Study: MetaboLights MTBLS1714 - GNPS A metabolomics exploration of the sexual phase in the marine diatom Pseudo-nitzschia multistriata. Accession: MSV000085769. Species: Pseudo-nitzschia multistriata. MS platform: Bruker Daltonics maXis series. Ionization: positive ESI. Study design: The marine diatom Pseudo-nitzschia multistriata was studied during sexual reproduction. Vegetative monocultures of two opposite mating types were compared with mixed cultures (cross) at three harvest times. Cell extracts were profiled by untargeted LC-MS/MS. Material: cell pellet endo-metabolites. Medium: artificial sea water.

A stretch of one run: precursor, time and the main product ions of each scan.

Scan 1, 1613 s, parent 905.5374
msms = [(905.5328, 999), (629.2346, 225), (628.2380, 261), (627.2354, 685), (626.2284, 140), (569.2130, 168), (568.2178, 190), (567.2148, 519), (495.1902, 256), (494.1848, 375), (493.1779, 291), (480.1678, 169), (479.1625, 302), (459.2169, 244)]

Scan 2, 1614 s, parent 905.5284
msms = [(905.5330, 999), (629.2344, 221), (628.2379, 270), (627.2357, 651), (626.2282, 143), (569.2137, 159), (568.2181, 178), (567.2152, 486), (495.1908, 224), (494.1858, 312), (493.1786, 235), (480.1682, 143), (479.1632, 264), (459.2174, 207)]

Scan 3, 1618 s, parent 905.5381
msms = [(905.5334, 999), (629.2347, 220), (628.2387, 264), (627.2358, 659), (569.2136, 171), (568.2186, 215), (567.2153, 565), (539.1838, 162), (495.1909, 286), (494.1852, 416), (493.1787, 311), (480.1679, 185), (479.1630, 322), (459.2172, 261)]

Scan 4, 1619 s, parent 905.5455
msms = [(905.5342, 999), (629.2354, 236), (628.2390, 271), (627.2365, 683), (626.2294, 149), (569.2141, 176), (568.2186, 186), (567.2158, 511), (495.1912, 246), (494.1857, 347), (493.1785, 250), (480.1685, 154), (479.1632, 277), (459.2176, 222)]

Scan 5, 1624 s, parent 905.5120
msms = [(629.2336, 344), (628.2380, 378), (627.2354, 999), (569.2130, 321), (568.2179, 337), (567.2147, 928), (539.1831, 292), (495.1906, 507), (494.1852, 715), (493.1781, 565), (480.1676, 324), (479.1624, 593), (460.2229, 263), (459.2168, 466)]

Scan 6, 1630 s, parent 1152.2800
msms = [(1152.2806, 999), (1151.2789, 821)]

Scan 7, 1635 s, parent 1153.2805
msms = [(1153.2793, 999), (1151.2795, 697)]

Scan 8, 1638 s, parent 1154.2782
msms = [(1154.2784, 908), (1152.2799, 999), (1151.2800, 101)]

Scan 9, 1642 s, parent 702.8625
msms = [(430.9137, 84), (362.9259, 222), (294.9385, 120), (227.9553, 27), (226.9512, 999), (158.9639, 107), (90.9765, 361)]

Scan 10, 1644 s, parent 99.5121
msms = [(98.0066, 147), (97.0093, 449), (96.0095, 200), (89.0016, 167), (88.0040, 433), (87.0039, 999), (82.9964, 155), (81.9372, 219), (78.9987, 170), (77.9987, 318), (72.9369, 456), (59.9299, 104), (57.9345, 196), (55.9344, 111)]

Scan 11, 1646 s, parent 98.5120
msms = [(97.0097, 134), (96.0091, 154), (88.0041, 204), (87.0039, 999), (83.9967, 36), (82.9964, 188), (81.9373, 233), (79.9970, 32), (78.9989, 94), (77.9987, 441), (72.9369, 419), (68.9933, 81), (57.9346, 101), (55.9343, 112)]

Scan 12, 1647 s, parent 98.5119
msms = [(97.0095, 86), (96.0092, 170), (89.0018, 35), (88.0040, 140), (87.0039, 999), (86.0060, 52), (82.9965, 279), (81.9374, 240), (78.9989, 75), (77.9985, 524), (72.9370, 393), (68.9932, 76), (57.9347, 45), (55.9342, 72)]

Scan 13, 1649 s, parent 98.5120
msms = [(97.0094, 43), (96.9997, 38), (96.0092, 130), (88.0043, 73), (87.0039, 999), (86.0062, 34), (82.9964, 261), (81.9374, 162), (78.9987, 50), (77.9986, 507), (77.0007, 27), (72.9369, 255), (68.9933, 85), (55.9342, 35)]

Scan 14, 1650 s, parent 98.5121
msms = [(97.0090, 35), (96.9995, 45), (96.0092, 131), (88.0041, 60), (87.0038, 999), (86.0062, 35), (82.9964, 271), (81.9371, 146), (78.9988, 44), (77.9985, 559), (77.0009, 38), (72.9370, 245), (68.9933, 82), (55.9343, 39)]

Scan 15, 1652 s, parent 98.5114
msms = [(97.0094, 22), (96.9995, 36), (96.0091, 148), (88.0041, 68), (87.0037, 999), (86.0065, 48), (82.9963, 302), (81.9371, 160), (78.9987, 39), (77.9985, 576), (77.0007, 29), (72.9369, 248), (68.9932, 105), (55.9343, 38)]

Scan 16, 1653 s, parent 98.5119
msms = [(97.0095, 22), (96.9989, 33), (96.0093, 165), (88.0042, 57), (87.0038, 999), (86.0061, 28), (82.9964, 282), (81.9373, 137), (78.9988, 31), (77.9985, 559), (77.0007, 30), (72.9369, 271), (68.9933, 83), (55.9343, 35)]

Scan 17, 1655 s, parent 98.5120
msms = [(97.0091, 25), (96.9997, 34), (96.0095, 164), (88.0043, 53), (87.0040, 999), (86.0065, 39), (82.9966, 228), (81.9374, 162), (78.9990, 27), (77.9988, 470), (77.0009, 22), (72.9370, 260), (68.9934, 80), (55.9343, 33)]

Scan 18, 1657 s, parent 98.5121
msms = [(97.0090, 25), (96.9999, 31), (96.0093, 167), (88.0041, 54), (87.0039, 999), (86.0065, 30), (82.9965, 226), (81.9372, 148), (78.9990, 24), (77.9987, 458), (72.9371, 277), (68.9936, 67), (55.9343, 45)]

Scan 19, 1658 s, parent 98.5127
msms = [(97.0099, 30), (96.9996, 23), (96.0093, 144), (90.9476, 24), (88.0039, 47), (87.0038, 999), (86.0061, 36), (82.9964, 183), (81.9372, 201), (78.9992, 38), (77.9986, 371), (72.9370, 377), (68.9934, 58), (55.9342, 110)]
